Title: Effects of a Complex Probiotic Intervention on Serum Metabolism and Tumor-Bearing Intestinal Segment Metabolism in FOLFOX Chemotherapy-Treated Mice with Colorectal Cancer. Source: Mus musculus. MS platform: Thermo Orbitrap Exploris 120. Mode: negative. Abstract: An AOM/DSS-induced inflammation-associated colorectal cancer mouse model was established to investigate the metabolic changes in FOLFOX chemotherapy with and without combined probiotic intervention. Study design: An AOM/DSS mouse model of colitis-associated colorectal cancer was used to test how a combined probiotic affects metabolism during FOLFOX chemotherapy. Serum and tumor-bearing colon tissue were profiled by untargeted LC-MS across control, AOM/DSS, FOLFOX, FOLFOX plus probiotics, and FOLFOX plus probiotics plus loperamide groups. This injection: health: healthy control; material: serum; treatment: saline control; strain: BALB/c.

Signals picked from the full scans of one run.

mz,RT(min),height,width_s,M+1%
284.053,0.48,6.6e5,4,-
200.796,0.48,6.5e5,3,-
862.478,0.48,6.5e5,5,43
303.958,0.48,6.0e5,3,-
224.032,0.48,5.9e5,4,-
860.479,0.48,5.5e5,5,-
695.508,0.48,5.3e5,3,-
983.608,0.48,5.0e5,5,-
196.800,0.48,4.0e5,3,-
240.006,0.48,3.8e5,3,-
243.964,0.48,3.6e5,3,-
241.966,0.48,3.3e5,3,-
887.546,0.48,3.1e5,3,-
163.896,0.48,2.5e5,4,-
455.315,0.49,1.8e6,3,34
129.092,0.49,1.8e6,3,-
711.538,0.49,1.2e6,3,43
697.523,0.49,1.0e6,3,-
890.508,0.49,9.0e5,5,47
888.508,0.49,8.1e5,5,-
1011.638,0.49,6.4e5,7,64
243.043,0.49,5.2e5,4,-
900.630,0.49,4.8e5,6,-
380.097,0.49,4.6e5,3,-
197.042,0.49,4.2e5,4,-
393.300,0.49,4.2e5,5,-
886.479,0.49,3.0e5,5,-
884.479,0.49,2.9e5,3,-
761.579,0.50,1.9e6,8,48
311.221,0.50,1.8e6,8,21
258.963,0.50,1.3e6,4,-
443.143,0.50,7.8e5,3,-
445.140,0.50,6.7e5,3,-
363.216,0.50,6.3e5,3,-
874.609,0.50,3.4e5,3,-
553.288,0.50,3.3e5,3,-
229.180,0.50,2.5e5,4,-
747.561,0.50,2.2e5,5,-
237.112,0.50,2.2e5,5,-
473.362,0.52,1.7e6,13,31
256.965,0.52,1.4e6,4,-
871.688,0.52,1.4e6,8,51
846.575,0.52,6.9e5,5,-
496.271,0.52,6.0e5,4,34
451.378,0.52,5.7e5,8,-
172.957,0.52,5.3e5,7,-
222.764,0.52,4.1e5,5,-
226.955,0.52,4.0e5,3,-
210.007,0.52,3.9e5,3,-
759.563,0.52,2.7e5,3,-
783.516,0.52,2.4e5,5,-
217.002,0.53,9.7e5,9,-
155.001,0.53,9.6e5,10,-
207.050,0.53,9.0e5,5,-
820.554,0.53,8.1e5,8,-
169.849,0.53,3.3e5,4,-
793.579,0.53,3.0e5,7,-
926.606,0.53,2.9e5,5,-
249.112,0.53,2.6e5,3,-
573.450,0.54,7.1e5,11,41
156.990,0.54,6.6e5,10,-
295.154,0.54,6.6e5,3,-
168.102,0.54,6.3e5,4,-
531.299,0.54,6.1e5,5,-
227.164,0.54,4.4e5,4,-
740.521,0.54,3.2e5,3,-
582.381,0.54,2.1e5,4,-
439.341,0.54,1.9e5,5,-
882.657,0.55,1.4e6,3,-
908.673,0.55,1.3e6,2,-
164.035,0.55,1.2e6,4,-
147.029,0.55,1.0e6,5,-
874.593,0.55,1.0e6,3,-
913.575,0.55,1.0e6,2,-
151.051,0.55,6.9e5,3,-
159.102,0.55,6.2e5,6,-
227.128,0.55,4.8e5,4,-
367.211,0.55,4.4e5,10,-
209.081,0.55,3.5e5,3,-
608.396,0.55,2.2e5,5,-
139.076,0.55,2.2e5,3,-
255.159,0.55,2.1e5,3,-
895.577,0.56,1.6e6,3,62
180.033,0.56,1.2e6,3,-
855.629,0.56,7.8e5,3,-
255.087,0.56,6.4e5,4,-
950.606,0.56,6.0e5,3,-
255.046,0.56,4.8e5,5,-
589.444,0.56,3.2e5,7,-
99.178,0.57,1.7e6,3,-
832.617,0.57,1.6e6,3,-
788.557,0.57,1.1e6,3,-
327.107,0.57,1.1e6,5,-
96.288,0.57,9.5e5,3,-
99.290,0.57,8.8e5,3,-
201.112,0.57,8.5e5,9,-
307.201,0.57,7.7e5,3,-
89.175,0.57,7.7e5,3,-
293.086,0.57,7.5e5,7,-
431.190,0.57,7.3e5,4,-
967.597,0.57,7.0e5,5,71
377.268,0.57,6.0e5,3,-
798.541,0.57,3.0e5,3,-
952.587,0.58,1.8e6,3,65
867.550,0.58,1.8e6,3,-
96.175,0.58,1.6e6,3,-
537.414,0.58,1.5e6,5,38
523.252,0.58,1.4e6,3,28
86.172,0.58,1.4e6,3,-
770.509,0.58,1.3e6,3,49
790.575,0.58,9.3e5,3,-
593.476,0.58,8.1e5,9,43
834.635,0.58,7.4e5,3,-
86.508,0.58,7.2e5,3,-
862.557,0.58,6.4e5,4,-
89.399,0.58,6.1e5,3,-
267.071,0.58,5.6e5,4,-
309.126,0.58,5.0e5,9,-
466.360,0.58,4.0e5,6,-
423.346,0.58,3.7e5,8,-
997.645,0.58,2.6e5,3,-
83.057,0.59,1.7e6,3,-
732.494,0.59,1.7e6,5,38
954.602,0.59,1.7e6,3,-
762.540,0.59,1.7e6,5,36
764.556,0.59,1.7e6,3,34
838.556,0.59,1.6e6,3,53
809.622,0.59,1.6e6,6,-
926.569,0.59,1.3e6,5,46
241.071,0.59,1.3e6,9,-
579.497,0.59,1.2e6,6,32
958.640,0.59,1.2e6,5,-
83.505,0.59,1.2e6,4,-
766.572,0.59,1.1e6,5,63
86.396,0.59,1.1e6,3,-
956.618,0.59,1.0e6,3,47
80.391,0.59,9.3e5,4,-
563.429,0.59,8.4e5,5,-
744.494,0.59,8.3e5,3,-
86.732,0.59,8.1e5,6,-
365.195,0.59,7.1e5,4,-
943.596,0.59,6.9e5,5,-
969.613,0.59,6.5e5,3,-
939.566,0.59,5.7e5,3,-
982.634,0.59,5.7e5,3,-
941.582,0.59,5.6e5,6,-
194.048,0.59,5.1e5,3,-
794.604,0.59,5.0e5,2,-
249.076,0.59,4.5e5,7,-
86.620,0.59,3.8e5,3,-
529.330,0.59,2.9e5,3,-
758.508,0.59,2.7e5,3,-
720.494,0.60,1.4e6,6,62
93.621,0.60,1.4e6,3,-
83.170,0.60,1.3e6,5,-
301.102,0.60,1.2e6,3,-
788.516,0.60,1.1e6,5,41
83.618,0.60,1.0e6,5,-
551.466,0.60,7.4e5,7,-
262.144,0.60,7.2e5,5,-
93.733,0.60,7.0e5,3,-
421.331,0.60,5.8e5,15,-
718.479,0.60,5.8e5,4,-
83.281,0.60,5.7e5,5,-
794.567,0.60,5.4e5,3,-
145.086,0.60,5.2e5,4,-
915.568,0.60,4.7e5,3,-
336.147,0.60,3.0e5,3,-
734.509,0.62,1.1e6,5,-
91.066,0.62,1.0e6,5,-
397.330,0.62,8.1e5,5,-
771.570,0.62,6.3e5,4,-
533.382,0.62,5.7e5,5,-
343.101,0.62,4.9e5,4,-
626.858,0.62,4.2e5,3,-
592.463,0.62,3.1e5,10,-
930.603,0.63,1.2e6,7,63
799.558,0.63,1.1e6,5,-
465.357,0.63,1.1e6,8,-
254.175,0.63,5.1e5,7,-
204.145,0.63,4.1e5,3,-
228.159,0.64,1.2e6,7,-
240.159,0.64,9.8e5,7,-
166.050,0.64,4.8e5,5,-
694.479,0.64,4.6e5,3,-
105.019,0.64,3.9e5,13,-
552.469,0.64,3.4e5,5,-
449.362,0.65,1.8e6,5,-
501.298,0.65,1.4e6,4,-
161.998,0.65,1.4e6,3,-
252.159,0.65,1.4e6,5,-
80.951,0.65,1.3e6,3,-
239.128,0.65,1.3e6,3,-
151.039,0.65,1.2e6,6,-
266.138,0.65,1.2e6,4,-
142.060,0.65,1.1e6,4,-
784.618,0.65,1.1e6,3,58
904.587,0.65,1.1e6,4,65
810.632,0.65,1.1e6,3,-
714.540,0.65,1.1e6,3,-
